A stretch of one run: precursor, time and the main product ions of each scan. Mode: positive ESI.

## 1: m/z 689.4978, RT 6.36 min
m/z 109.0756 (1) / 321.2296 (2) / 335.2065 (1) / 337.2649 (1) / 353.2201 (4) / 354.2260 (1) / 391.2387 (2) / 409.2522 (4) / 410.2523 (1) / 494.3590 (2) / 575.4982 (1) / 686.4700 (15) / 687.4843 (24) / 689.4978 (100).

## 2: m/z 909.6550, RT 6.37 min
m/z 115.0853 (1) / 173.1329 (2) / 174.1363 (1) / 906.7039 (1) / 909.6548 (100).

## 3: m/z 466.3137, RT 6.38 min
m/z 115.0857 (2) / 117.0649 (1) / 173.1326 (2) / 357.2285 (1) / 364.2739 (1) / 369.2543 (1) / 429.2766 (1) / 463.2805 (1) / 463.3092 (1) / 464.2826 (1) / 466.3136 (100).

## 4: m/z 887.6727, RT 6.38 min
m/z 101.0682 (4) / 115.0852 (52) / 116.0883 (5) / 117.0647 (21) / 159.1153 (4) / 173.1326 (100) / 174.1364 (14) / 175.1117 (10) / 184.0533 (5) / 231.1790 (12) / 233.1581 (5) / 463.3109 (8) / 465.2933 (6).

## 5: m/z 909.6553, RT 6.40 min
m/z 115.0849 (1) / 173.1327 (2) / 174.1373 (1) / 906.7026 (1) / 909.6548 (100).

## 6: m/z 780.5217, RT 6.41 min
m/z 175.1271 (10) / 184.0533 (50) / 303.2202 (32) / 304.2236 (5) / 306.2672 (5) / 337.2637 (7) / 359.2494 (52) / 360.2520 (14) / 599.5018 (9) / 639.4985 (100) / 640.5020 (46) / 641.5053 (11) / 737.4759 (4) / 780.5184 (33).

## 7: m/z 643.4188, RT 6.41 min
m/z 179.1225 (9) / 265.1650 (5) / 319.2151 (21) / 320.2192 (5) / 321.2312 (100) / 322.2346 (22) / 641.4366 (4) / 641.4763 (5) / 643.4213 (15).

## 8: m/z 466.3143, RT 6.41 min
m/z 95.0570 (2) / 173.1310 (4) / 177.0677 (1) / 179.0484 (1) / 282.2628 (1) / 355.1507 (1) / 369.2526 (1) / 447.2793 (1) / 459.7154 (1) / 463.2799 (5) / 463.3170 (6) / 464.3201 (6) / 464.3824 (1) / 466.3124 (100).

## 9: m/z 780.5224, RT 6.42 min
m/z 175.1272 (8) / 184.0535 (100) / 185.0567 (5) / 303.2201 (26) / 304.2241 (5) / 337.2644 (5) / 359.2485 (35) / 360.2523 (9) / 599.5024 (15) / 600.5054 (4) / 639.4988 (59) / 640.5025 (30) / 641.5055 (6) / 780.5206 (16).

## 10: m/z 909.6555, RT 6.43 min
m/z 173.1313 (2) / 174.1341 (2) / 184.0548 (1) / 291.0560 (1) / 377.2223 (1) / 495.3106 (1) / 532.3611 (1) / 545.3422 (4) / 546.3458 (1) / 906.5648 (1) / 907.5510 (1) / 907.6373 (17) / 907.7723 (1) / 909.6538 (100).

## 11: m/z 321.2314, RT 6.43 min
m/z 109.0378 (6) / 123.0546 (33) / 135.0557 (6) / 137.0719 (3) / 149.0724 (4) / 179.1227 (100) / 180.1268 (11) / 265.1654 (23) / 266.1700 (3) / 303.2188 (5) / 321.2310 (33).

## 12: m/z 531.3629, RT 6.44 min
m/z 81.0393 (1) / 123.0910 (1) / 176.1242 (1) / 195.0795 (13) / 196.0840 (2) / 229.1281 (2) / 251.1108 (4) / 337.2654 (6) / 338.2659 (2) / 359.2467 (1) / 490.3685 (1) / 529.3444 (2) / 529.3914 (1) / 531.3622 (100).

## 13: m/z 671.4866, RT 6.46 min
m/z 95.0559 (1) / 301.2022 (1) / 319.2143 (6) / 320.2161 (1) / 321.2308 (1) / 335.2478 (1) / 375.2415 (6) / 376.2450 (1) / 575.5038 (1) / 653.4943 (1) / 668.4543 (1) / 669.4675 (2) / 671.4862 (100).

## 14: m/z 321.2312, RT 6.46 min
m/z 95.0567 (7) / 107.0596 (6) / 109.0380 (9) / 123.0545 (100) / 124.0581 (8) / 135.0563 (13) / 137.0724 (9) / 179.1227 (46) / 180.1256 (7) / 247.1528 (7) / 265.1657 (74) / 266.1697 (11) / 303.2189 (6) / 321.2304 (64).

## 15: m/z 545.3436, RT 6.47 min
m/z 191.0853 (16) / 209.0967 (9) / 377.2218 (100) / 378.2258 (25) / 379.2257 (4) / 545.3426 (49).

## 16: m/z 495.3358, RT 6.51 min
m/z 115.0846 (2) / 117.0645 (1) / 173.1329 (4) / 231.1786 (1) / 369.2529 (1) / 371.2332 (1) / 429.2780 (1) / 453.3270 (1) / 493.2907 (1) / 495.3362 (100).

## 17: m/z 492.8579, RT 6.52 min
m/z 115.0853 (51) / 117.0648 (27) / 173.1328 (100) / 174.1363 (11) / 231.1791 (16) / 233.1586 (6) / 311.2079 (9) / 369.2532 (12) / 371.2316 (14) / 427.2958 (7) / 429.2797 (13) / 445.3113 (9) / 453.3267 (15) / 485.3425 (9).

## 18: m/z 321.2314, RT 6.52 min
m/z 95.0570 (5) / 109.0371 (8) / 123.0549 (50) / 124.0581 (8) / 131.0607 (5) / 135.0563 (8) / 137.0722 (5) / 179.1222 (100) / 180.1262 (12) / 247.1544 (5) / 265.1656 (43) / 266.1706 (6) / 303.2159 (4) / 321.2316 (42).

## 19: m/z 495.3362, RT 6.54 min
m/z 115.0857 (1) / 173.1326 (4) / 231.1792 (1) / 263.2203 (1) / 337.2639 (1) / 369.2533 (1) / 371.2299 (1) / 429.2735 (1) / 453.3282 (3) / 454.3354 (1) / 465.2932 (1) / 493.2885 (2) / 493.3435 (1) / 495.3355 (100).

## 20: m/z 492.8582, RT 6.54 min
m/z 109.0745 (19) / 115.0850 (54) / 117.0647 (35) / 154.9869 (14) / 173.1327 (100) / 174.1369 (13) / 231.1787 (19) / 337.2643 (30) / 369.2525 (18) / 371.2322 (27) / 429.2805 (17) / 451.3112 (25) / 453.3295 (92) / 454.3315 (36).

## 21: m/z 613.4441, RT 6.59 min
m/z 277.2036 (10) / 311.2841 (7) / 317.1989 (32) / 319.2131 (11) / 320.2229 (7) / 321.2290 (6) / 335.2093 (50) / 336.2131 (10) / 337.2243 (8) / 355.0570 (8) / 595.4309 (14) / 596.4387 (6) / 611.4269 (100) / 613.4414 (89).

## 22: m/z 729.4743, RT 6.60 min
m/z 109.0735 (13) / 133.0622 (11) / 177.0934 (11) / 184.0532 (11) / 263.2217 (17) / 293.1976 (13) / 337.2614 (17) / 491.3681 (100) / 492.3731 (43) / 531.4008 (83) / 532.4063 (33) / 613.4832 (16) / 629.4782 (12) / 631.4899 (14).

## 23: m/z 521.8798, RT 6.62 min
m/z 115.0856 (54) / 117.0645 (29) / 173.1322 (100) / 174.1367 (16) / 175.1124 (13) / 184.0534 (17) / 231.1777 (23) / 233.1584 (12) / 311.2096 (11) / 337.2660 (7) / 369.2528 (11) / 371.2328 (14) / 429.2754 (13) / 485.3372 (7).

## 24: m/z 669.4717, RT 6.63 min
m/z 317.1986 (15) / 319.2150 (9) / 321.2301 (6) / 335.2131 (7) / 337.2612 (4) / 341.1982 (21) / 373.2265 (27) / 374.2332 (7) / 375.2389 (6) / 391.2384 (5) / 653.4733 (10) / 665.9442 (5) / 667.4565 (93) / 669.4706 (100).

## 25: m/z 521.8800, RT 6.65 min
m/z 115.0853 (51) / 117.0644 (27) / 173.1327 (100) / 174.1363 (14) / 175.1128 (11) / 185.1141 (9) / 231.1784 (17) / 233.1599 (9) / 311.2086 (9) / 311.2836 (7) / 369.2532 (12) / 371.2314 (13) / 429.2757 (13) / 487.3204 (8).

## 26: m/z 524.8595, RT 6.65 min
m/z 81.0007 (1) / 115.0849 (4) / 117.0642 (1) / 173.1329 (6) / 174.1364 (1) / 231.1790 (1) / 371.2310 (1) / 429.2782 (1) / 524.8597 (100).

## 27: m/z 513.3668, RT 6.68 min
m/z 115.0853 (68) / 116.0885 (8) / 117.0645 (38) / 173.1332 (100) / 174.1366 (11) / 175.1130 (13) / 231.1781 (14) / 311.2048 (8) / 369.2526 (16) / 371.2314 (16) / 387.2640 (8) / 429.2786 (15) / 445.3053 (9) / 487.3196 (8).

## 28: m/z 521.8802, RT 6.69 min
m/z 115.0853 (74) / 117.0648 (38) / 173.1320 (100) / 174.1361 (15) / 175.1119 (15) / 184.0528 (28) / 231.1782 (21) / 311.2064 (13) / 369.2531 (10) / 371.2318 (14) / 429.2787 (16) / 445.3048 (9) / 519.3843 (10) / 520.3364 (13).

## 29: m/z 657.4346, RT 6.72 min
m/z 321.1566 (18) / 322.1602 (3) / 337.2641 (1) / 377.1855 (4) / 378.1889 (1) / 639.4620 (1) / 657.4338 (100).

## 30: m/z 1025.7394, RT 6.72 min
m/z 115.0856 (2) / 117.0639 (2) / 173.1325 (5) / 174.1361 (2) / 175.1116 (1) / 321.2290 (2) / 545.3375 (1) / 577.4053 (1) / 657.4308 (3) / 658.4388 (1) / 1021.7842 (1) / 1022.7864 (2) / 1023.7306 (3) / 1025.7388 (100).

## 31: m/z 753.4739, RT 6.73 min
m/z 319.2162 (72) / 320.2192 (20) / 337.2264 (15) / 337.2636 (15) / 573.4860 (27) / 599.5026 (55) / 600.5080 (15) / 653.4753 (39) / 654.4791 (17) / 655.4930 (100) / 656.4970 (58) / 657.5004 (14) / 751.4506 (14) / 753.4725 (15).

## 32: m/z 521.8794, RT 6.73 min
m/z 104.0782 (12) / 115.0852 (18) / 130.0628 (9) / 135.0950 (8) / 173.1321 (38) / 184.0535 (100) / 337.2649 (17) / 418.2701 (8) / 505.3277 (8) / 519.2508 (9) / 519.3096 (12) / 519.3632 (22) / 519.3995 (24) / 520.3401 (45).

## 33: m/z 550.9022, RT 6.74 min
m/z 81.0002 (6) / 115.0850 (53) / 117.0643 (22) / 173.1328 (100) / 174.1364 (10) / 175.1115 (12) / 185.1144 (7) / 231.1801 (24) / 233.1581 (9) / 311.2064 (6) / 371.2317 (11) / 429.2758 (9) / 445.3071 (5) / 548.3752 (6).

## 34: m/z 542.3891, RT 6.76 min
m/z 115.0854 (59) / 117.0648 (28) / 173.1327 (100) / 174.1350 (14) / 175.1118 (16) / 191.0843 (7) / 231.1793 (21) / 233.1582 (14) / 311.2075 (8) / 369.2513 (10) / 371.2318 (14) / 377.2205 (29) / 429.2737 (10) / 485.3406 (7).

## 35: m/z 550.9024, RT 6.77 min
m/z 81.0008 (7) / 115.0853 (52) / 117.0646 (25) / 173.1328 (100) / 174.1362 (13) / 175.1126 (14) / 185.1141 (8) / 231.1791 (24) / 233.1588 (11) / 289.2242 (7) / 369.2531 (7) / 371.2309 (11) / 429.2768 (12) / 487.3206 (7).

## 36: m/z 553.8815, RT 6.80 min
m/z 115.0853 (3) / 117.0645 (1) / 173.1327 (7) / 174.1366 (1) / 231.1788 (1) / 369.2532 (1) / 371.2326 (1) / 429.2762 (1) / 553.8813 (100).

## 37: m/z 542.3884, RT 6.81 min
m/z 81.0007 (9) / 115.0851 (53) / 117.0648 (30) / 173.1326 (100) / 174.1355 (14) / 175.1124 (12) / 231.1791 (18) / 233.1587 (9) / 369.2538 (10) / 371.2312 (10) / 377.2210 (28) / 429.2762 (12) / 445.3078 (8) / 487.3194 (8).

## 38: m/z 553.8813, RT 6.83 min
m/z 81.0006 (1) / 115.0851 (4) / 117.0649 (1) / 173.1329 (7) / 174.1359 (1) / 185.1135 (1) / 231.1791 (1) / 369.2527 (1) / 371.2314 (1) / 429.2761 (1) / 553.8811 (100).

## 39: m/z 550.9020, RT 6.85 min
m/z 80.9999 (8) / 115.0851 (57) / 116.0879 (7) / 117.0643 (28) / 173.1326 (100) / 174.1344 (14) / 175.1124 (12) / 185.1128 (8) / 231.1781 (16) / 369.2549 (11) / 371.2303 (10) / 429.2751 (11) / 447.2929 (8) / 511.2911 (7).

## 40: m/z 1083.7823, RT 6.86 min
m/z 115.0846 (3) / 116.0874 (1) / 117.0663 (1) / 173.1327 (4) / 174.1354 (2) / 231.1794 (1) / 545.3390 (1) / 546.3525 (1) / 671.4913 (1) / 1079.8264 (1) / 1080.8303 (1) / 1081.7810 (1) / 1081.8497 (1) / 1083.7817 (100).

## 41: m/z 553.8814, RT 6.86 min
m/z 80.9993 (1) / 115.0859 (5) / 117.0629 (2) / 173.1339 (7) / 371.2302 (1) / 387.2617 (1) / 429.2793 (1) / 511.2943 (4) / 550.5135 (2) / 550.6247 (4) / 551.5205 (1) / 551.6345 (2) / 552.3714 (2) / 553.8801 (100).

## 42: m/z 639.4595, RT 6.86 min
m/z 301.2022 (11) / 319.2129 (100) / 320.2164 (19) / 321.2307 (27) / 322.2357 (6) / 343.2137 (57) / 344.2170 (15).

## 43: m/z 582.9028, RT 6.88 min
m/z 81.0003 (1) / 115.0852 (4) / 117.0649 (2) / 173.1327 (9) / 174.1357 (1) / 185.1142 (1) / 214.1372 (1) / 231.1782 (2) / 289.2241 (1) / 369.2514 (1) / 371.2328 (1) / 429.2745 (1) / 582.9029 (100).

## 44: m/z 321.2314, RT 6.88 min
m/z 109.0368 (6) / 123.0548 (25) / 135.0570 (4) / 179.1226 (100) / 180.1262 (11) / 193.1385 (4) / 265.1655 (11) / 303.2198 (3) / 321.2310 (23).

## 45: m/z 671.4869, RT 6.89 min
m/z 319.2145 (1) / 335.2088 (12) / 336.2113 (2) / 337.2637 (2) / 349.2270 (1) / 391.2379 (4) / 392.2432 (1) / 531.3607 (2) / 532.3661 (1) / 545.3760 (1) / 571.4666 (1) / 668.4608 (1) / 669.4714 (2) / 671.4866 (100).

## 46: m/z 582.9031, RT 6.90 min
m/z 81.0006 (1) / 115.0853 (5) / 117.0645 (1) / 173.1325 (9) / 174.1357 (1) / 185.1137 (1) / 214.1369 (1) / 231.1788 (2) / 311.2063 (1) / 369.2526 (1) / 371.2309 (1) / 429.2760 (1) / 582.9032 (100).

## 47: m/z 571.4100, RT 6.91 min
m/z 81.0005 (6) / 115.0853 (48) / 117.0647 (28) / 173.1328 (100) / 174.1362 (12) / 175.1116 (11) / 231.1789 (20) / 233.1586 (12) / 311.2067 (7) / 369.2519 (8) / 371.2319 (7) / 387.2625 (5) / 429.2758 (13) / 487.3216 (6).

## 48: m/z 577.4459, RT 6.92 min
m/z 115.0852 (52) / 117.0644 (24) / 173.1326 (100) / 174.1360 (8) / 175.1120 (15) / 185.1142 (8) / 214.1369 (6) / 231.1789 (23) / 233.1586 (11) / 289.2247 (6) / 311.2085 (6) / 369.2518 (6) / 371.2311 (7) / 429.2769 (9).

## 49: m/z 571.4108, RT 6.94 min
m/z 81.0002 (8) / 115.0852 (51) / 117.0644 (26) / 173.1329 (100) / 174.1365 (14) / 175.1121 (11) / 231.1798 (18) / 233.1581 (12) / 311.2073 (7) / 369.2530 (9) / 371.2304 (10) / 387.2640 (6) / 429.2756 (11) / 487.3217 (5).

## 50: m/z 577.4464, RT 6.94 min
m/z 115.0852 (51) / 117.0647 (26) / 173.1328 (100) / 174.1360 (11) / 175.1122 (15) / 185.1143 (7) / 214.1371 (6) / 231.1792 (21) / 233.1588 (12) / 289.2249 (7) / 311.2077 (5) / 369.2527 (6) / 371.2322 (7) / 429.2755 (8).

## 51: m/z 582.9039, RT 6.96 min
m/z 81.0009 (1) / 115.0855 (5) / 117.0645 (1) / 173.1330 (9) / 174.1366 (1) / 185.1149 (1) / 214.1375 (1) / 231.1793 (2) / 369.2530 (1) / 371.2318 (1) / 427.2964 (1) / 429.2761 (1) / 487.3214 (1) / 582.9040 (100).

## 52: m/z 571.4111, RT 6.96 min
m/z 81.0009 (7) / 115.0850 (56) / 117.0649 (27) / 173.1329 (100) / 174.1367 (12) / 175.1114 (11) / 231.1794 (19) / 233.1585 (12) / 311.2080 (8) / 369.2536 (10) / 371.2335 (10) / 427.2996 (7) / 429.2789 (9) / 487.3192 (6).

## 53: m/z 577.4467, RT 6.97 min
m/z 81.0008 (7) / 115.0854 (51) / 117.0648 (26) / 173.1329 (100) / 174.1364 (8) / 175.1126 (14) / 185.1136 (7) / 214.1377 (5) / 231.1794 (20) / 233.1587 (13) / 311.2083 (5) / 369.2505 (7) / 371.2326 (8) / 429.2762 (8).

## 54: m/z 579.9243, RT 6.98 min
m/z 81.0006 (7) / 115.0854 (53) / 117.0649 (23) / 173.1325 (100) / 174.1362 (11) / 175.1117 (12) / 185.1142 (7) / 214.1379 (6) / 231.1794 (21) / 233.1590 (13) / 289.2247 (6) / 369.2536 (7) / 371.2328 (7) / 429.2764 (8).

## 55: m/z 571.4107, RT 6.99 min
m/z 81.0011 (9) / 115.0851 (51) / 116.0885 (7) / 117.0642 (16) / 173.1325 (100) / 174.1367 (11) / 175.1122 (7) / 231.1813 (12) / 233.1585 (15) / 311.2063 (9) / 369.2525 (10) / 371.2313 (13) / 429.2772 (10) / 445.3083 (8).

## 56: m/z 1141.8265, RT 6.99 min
m/z 115.0852 (3) / 116.0891 (1) / 117.0641 (2) / 173.1325 (7) / 174.1354 (2) / 175.1113 (1) / 231.1789 (2) / 232.1833 (1) / 233.1566 (1) / 289.2278 (1) / 1137.8735 (2) / 1138.8770 (1) / 1139.8812 (1) / 1141.8251 (100).

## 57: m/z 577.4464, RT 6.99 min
m/z 115.0850 (53) / 117.0649 (36) / 173.1323 (100) / 174.1370 (9) / 175.1122 (13) / 185.1138 (10) / 214.1360 (8) / 231.1786 (22) / 233.1580 (12) / 289.2229 (8) / 295.2164 (11) / 311.2106 (7) / 371.2322 (12) / 429.2795 (10).

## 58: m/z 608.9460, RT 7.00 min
m/z 115.0851 (45) / 116.0889 (6) / 117.0647 (30) / 173.1330 (100) / 174.1365 (13) / 175.1127 (15) / 185.1146 (11) / 214.1379 (8) / 231.1786 (27) / 233.1576 (11) / 289.2249 (9) / 369.2526 (7) / 371.2325 (7) / 429.2761 (8).

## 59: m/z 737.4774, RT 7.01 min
m/z 120.9405 (14) / 303.2198 (100) / 304.2224 (21) / 359.2487 (31) / 475.2410 (27) / 597.4874 (41) / 598.4893 (18) / 619.4698 (87) / 620.4719 (36) / 639.4982 (42) / 640.5020 (19) / 717.4471 (45) / 718.4528 (18) / 737.4816 (23).

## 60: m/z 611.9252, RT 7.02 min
m/z 115.0854 (6) / 117.0645 (2) / 173.1328 (12) / 174.1363 (1) / 185.1140 (2) / 214.1372 (2) / 231.1790 (3) / 311.2068 (1) / 369.2526 (1) / 371.2316 (1) / 427.2964 (1) / 429.2766 (2) / 487.3193 (1) / 611.9248 (100).

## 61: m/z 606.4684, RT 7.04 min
m/z 81.0004 (6) / 115.0854 (53) / 117.0648 (28) / 173.1328 (100) / 174.1358 (10) / 175.1126 (16) / 185.1146 (11) / 214.1376 (8) / 231.1792 (23) / 233.1593 (14) / 289.2247 (8) / 369.2533 (5) / 371.2322 (8) / 429.2765 (9).

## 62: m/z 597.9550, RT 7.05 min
m/z 81.0009 (6) / 115.0855 (47) / 117.0648 (27) / 173.1329 (100) / 174.1359 (9) / 175.1119 (14) / 231.1791 (19) / 233.1596 (12) / 289.2242 (5) / 311.2053 (5) / 371.2320 (9) / 429.2769 (12) / 487.3218 (6) / 543.3841 (5).

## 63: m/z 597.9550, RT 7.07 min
m/z 81.0008 (6) / 101.0684 (6) / 115.0855 (53) / 117.0647 (29) / 173.1330 (100) / 174.1367 (10) / 175.1120 (15) / 231.1795 (21) / 233.1578 (11) / 311.2081 (6) / 369.2539 (7) / 371.2333 (8) / 429.2772 (11) / 487.3217 (7).

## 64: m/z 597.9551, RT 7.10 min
m/z 81.0006 (6) / 115.0853 (60) / 116.0884 (6) / 117.0649 (30) / 173.1329 (100) / 174.1370 (10) / 175.1118 (16) / 231.1788 (21) / 233.1584 (13) / 311.2084 (7) / 369.2528 (7) / 371.2324 (8) / 429.2770 (10) / 487.3210 (6).

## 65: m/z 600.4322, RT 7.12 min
m/z 81.0001 (8) / 115.0850 (52) / 116.0882 (6) / 117.0644 (27) / 173.1325 (100) / 174.1358 (13) / 175.1115 (12) / 231.1791 (21) / 233.1582 (13) / 311.2080 (8) / 319.2141 (10) / 369.2551 (9) / 371.2298 (6) / 429.2736 (8).

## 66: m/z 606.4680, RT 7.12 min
m/z 81.0005 (6) / 115.0853 (47) / 117.0649 (23) / 173.1327 (100) / 174.1355 (10) / 175.1123 (14) / 185.1143 (7) / 231.1790 (21) / 233.1589 (12) / 289.2255 (6) / 369.2518 (5) / 371.2323 (8) / 429.2758 (6) / 487.3222 (5).

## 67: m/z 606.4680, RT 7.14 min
m/z 81.0003 (6) / 115.0853 (54) / 117.0647 (30) / 173.1328 (100) / 174.1357 (8) / 175.1123 (14) / 185.1130 (10) / 214.1366 (6) / 231.1796 (22) / 233.1588 (12) / 289.2245 (7) / 369.2523 (6) / 371.2320 (9) / 429.2767 (10).

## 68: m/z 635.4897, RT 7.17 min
m/z 101.0683 (5) / 115.0853 (52) / 117.0648 (28) / 173.1328 (100) / 174.1366 (10) / 175.1124 (15) / 185.1146 (10) / 214.1373 (9) / 231.1795 (29) / 233.1588 (13) / 289.2249 (8) / 369.2531 (5) / 371.2325 (8) / 429.2777 (8).

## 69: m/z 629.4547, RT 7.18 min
m/z 81.0009 (7) / 115.0854 (46) / 117.0645 (30) / 173.1329 (100) / 174.1359 (13) / 175.1120 (15) / 231.1790 (24) / 233.1584 (16) / 289.2253 (8) / 311.2088 (7) / 369.2525 (7) / 371.2319 (9) / 429.2757 (11) / 627.4595 (8).

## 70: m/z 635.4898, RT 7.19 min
m/z 81.0007 (5) / 115.0852 (52) / 117.0646 (26) / 173.1327 (100) / 174.1361 (12) / 175.1120 (17) / 185.1146 (11) / 214.1374 (10) / 231.1789 (29) / 233.1586 (13) / 289.2246 (9) / 369.2533 (6) / 371.2318 (7) / 429.2758 (8).

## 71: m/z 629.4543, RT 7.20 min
m/z 115.0852 (48) / 117.0646 (26) / 173.1325 (100) / 174.1364 (11) / 175.1124 (15) / 185.1139 (5) / 231.1793 (20) / 233.1578 (13) / 289.2244 (5) / 369.2526 (4) / 371.2310 (6) / 429.2770 (10) / 487.3222 (5) / 543.3831 (4).

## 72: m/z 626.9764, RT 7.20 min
m/z 81.0009 (7) / 101.0690 (5) / 115.0853 (47) / 117.0649 (26) / 173.1327 (100) / 174.1362 (9) / 175.1124 (14) / 231.1787 (24) / 233.1585 (16) / 289.2240 (5) / 311.2074 (5) / 371.2320 (7) / 429.2770 (8) / 487.3218 (5).

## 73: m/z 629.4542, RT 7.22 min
m/z 81.0004 (6) / 101.0677 (7) / 115.0853 (52) / 117.0647 (29) / 173.1329 (100) / 174.1366 (11) / 175.1122 (16) / 185.1146 (8) / 231.1789 (25) / 233.1587 (15) / 289.2246 (7) / 369.2534 (6) / 371.2314 (9) / 429.2767 (9).

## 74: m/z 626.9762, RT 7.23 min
m/z 115.0852 (47) / 116.0891 (5) / 117.0647 (27) / 173.1325 (100) / 174.1360 (11) / 175.1125 (17) / 185.1142 (5) / 231.1783 (21) / 233.1586 (15) / 289.2259 (6) / 311.2064 (5) / 369.2524 (6) / 371.2307 (9) / 429.2765 (9).

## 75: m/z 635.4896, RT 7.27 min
m/z 81.0005 (6) / 115.0849 (54) / 117.0645 (24) / 173.1328 (100) / 174.1357 (11) / 175.1118 (14) / 185.1141 (11) / 214.1373 (8) / 231.1794 (25) / 233.1584 (12) / 289.2243 (9) / 369.2540 (6) / 371.2317 (7) / 429.2767 (7).

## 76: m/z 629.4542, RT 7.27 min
m/z 115.0851 (53) / 117.0647 (25) / 173.1321 (100) / 174.1358 (12) / 175.1122 (15) / 185.1142 (7) / 231.1791 (21) / 233.1585 (10) / 289.2237 (7) / 369.2519 (6) / 371.2321 (6) / 429.2755 (10) / 487.3172 (7) / 627.4583 (17).

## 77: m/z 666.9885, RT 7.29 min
m/z 115.0852 (52) / 117.0644 (29) / 173.1327 (100) / 174.1358 (13) / 175.1118 (17) / 185.1148 (12) / 214.1369 (14) / 231.1790 (33) / 232.1814 (7) / 233.1578 (17) / 243.1609 (7) / 289.2243 (8) / 371.2335 (7) / 429.2767 (7).

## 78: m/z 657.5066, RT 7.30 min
m/z 115.0852 (8) / 117.0653 (4) / 173.1333 (14) / 175.1131 (3) / 231.1782 (3) / 303.2205 (5) / 317.1962 (5) / 318.2006 (5) / 653.4763 (3) / 654.4799 (100) / 655.4858 (40) / 657.5058 (5).

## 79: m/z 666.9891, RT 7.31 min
m/z 115.0850 (47) / 116.0887 (5) / 117.0646 (28) / 173.1326 (100) / 174.1359 (12) / 175.1123 (15) / 185.1140 (12) / 214.1370 (12) / 231.1792 (28) / 233.1584 (13) / 243.1602 (6) / 289.2250 (8) / 371.2325 (7) / 429.2769 (9).

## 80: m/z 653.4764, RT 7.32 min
m/z 115.0851 (1) / 117.0646 (1) / 173.1330 (3) / 317.1971 (12) / 318.2006 (2) / 337.2629 (2) / 373.2272 (4) / 374.2306 (1) / 653.4758 (100).

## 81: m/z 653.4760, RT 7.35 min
m/z 115.0851 (4) / 117.0645 (3) / 173.1324 (8) / 174.1362 (1) / 175.1128 (2) / 231.1805 (1) / 233.1581 (1) / 317.1974 (11) / 318.2020 (2) / 333.2276 (1) / 337.2634 (2) / 373.2261 (3) / 374.2305 (1) / 653.4758 (100).

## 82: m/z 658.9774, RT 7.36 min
m/z 101.0687 (5) / 115.0854 (51) / 117.0647 (31) / 173.1329 (100) / 174.1361 (10) / 175.1120 (18) / 185.1139 (5) / 231.1791 (24) / 233.1586 (18) / 289.2228 (5) / 371.2317 (4) / 429.2779 (5) / 655.4846 (22) / 656.4890 (10).

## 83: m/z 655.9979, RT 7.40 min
m/z 115.0853 (41) / 117.0644 (24) / 173.1328 (95) / 174.1358 (10) / 175.1134 (14) / 231.1793 (21) / 233.1584 (15) / 289.2245 (7) / 317.1975 (16) / 333.2299 (6) / 371.2345 (6) / 429.2768 (7) / 653.4760 (100) / 654.4803 (46).

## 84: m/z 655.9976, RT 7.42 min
m/z 115.0852 (49) / 117.0647 (29) / 173.1327 (100) / 174.1361 (9) / 175.1118 (14) / 231.1792 (25) / 233.1579 (16) / 319.2137 (8) / 333.2305 (16) / 335.2468 (8) / 343.2149 (10) / 357.2307 (11) / 653.4756 (40) / 654.4796 (19).

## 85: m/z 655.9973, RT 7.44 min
m/z 115.0849 (51) / 117.0644 (26) / 173.1326 (100) / 174.1360 (14) / 175.1121 (16) / 231.1796 (18) / 233.1581 (12) / 319.2144 (15) / 333.2289 (40) / 343.2144 (16) / 357.2282 (10) / 373.2262 (12) / 653.4754 (94) / 654.4814 (38).

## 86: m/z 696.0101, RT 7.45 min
m/z 115.0850 (45) / 117.0646 (25) / 173.1325 (100) / 174.1355 (11) / 175.1125 (19) / 185.1140 (11) / 214.1372 (12) / 231.1788 (28) / 232.1823 (4) / 233.1586 (16) / 243.1605 (5) / 289.2239 (10) / 371.2331 (4) / 429.2746 (5).

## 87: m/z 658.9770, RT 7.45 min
m/z 101.0684 (5) / 115.0483 (5) / 115.0847 (45) / 117.0648 (32) / 173.1330 (100) / 174.1349 (10) / 175.1122 (19) / 231.1784 (21) / 233.1592 (15) / 303.2195 (6) / 319.2155 (6) / 371.2300 (6) / 655.4916 (45) / 656.4949 (40).

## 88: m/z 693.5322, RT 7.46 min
m/z 101.0679 (6) / 115.0848 (44) / 117.0649 (28) / 173.1326 (100) / 174.1364 (11) / 175.1121 (16) / 185.1144 (11) / 214.1369 (12) / 231.1786 (28) / 233.1588 (16) / 243.1597 (6) / 289.2239 (10) / 347.2690 (6) / 429.2783 (6).

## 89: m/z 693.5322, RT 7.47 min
m/z 115.0851 (51) / 117.0646 (29) / 173.1325 (100) / 174.1355 (11) / 175.1120 (18) / 185.1143 (11) / 214.1369 (14) / 231.1786 (30) / 232.1819 (5) / 233.1583 (15) / 243.1606 (7) / 289.2238 (11) / 347.2689 (6) / 429.2754 (8).

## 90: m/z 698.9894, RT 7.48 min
m/z 81.0003 (3) / 115.0850 (18) / 117.0644 (6) / 173.1324 (33) / 174.1366 (4) / 185.1142 (7) / 214.1369 (8) / 231.1787 (10) / 243.1604 (4) / 289.2244 (3) / 371.2326 (4) / 429.2760 (4) / 487.3192 (2) / 698.9894 (100).

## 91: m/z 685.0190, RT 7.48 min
m/z 81.0002 (6) / 115.0852 (40) / 117.0643 (26) / 173.1329 (100) / 174.1347 (12) / 175.1130 (15) / 185.1149 (6) / 214.1365 (6) / 231.1785 (26) / 233.1577 (13) / 289.2248 (8) / 311.2058 (5) / 371.2325 (5) / 487.3195 (5).

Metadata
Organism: Collybia cirrhata
MS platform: impact HD
Material: mushroom fruiting body tissue
Extract: methanol
Setting: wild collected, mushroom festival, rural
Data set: Mount Pisgah Mushrooms 2019 Samples
MassIVE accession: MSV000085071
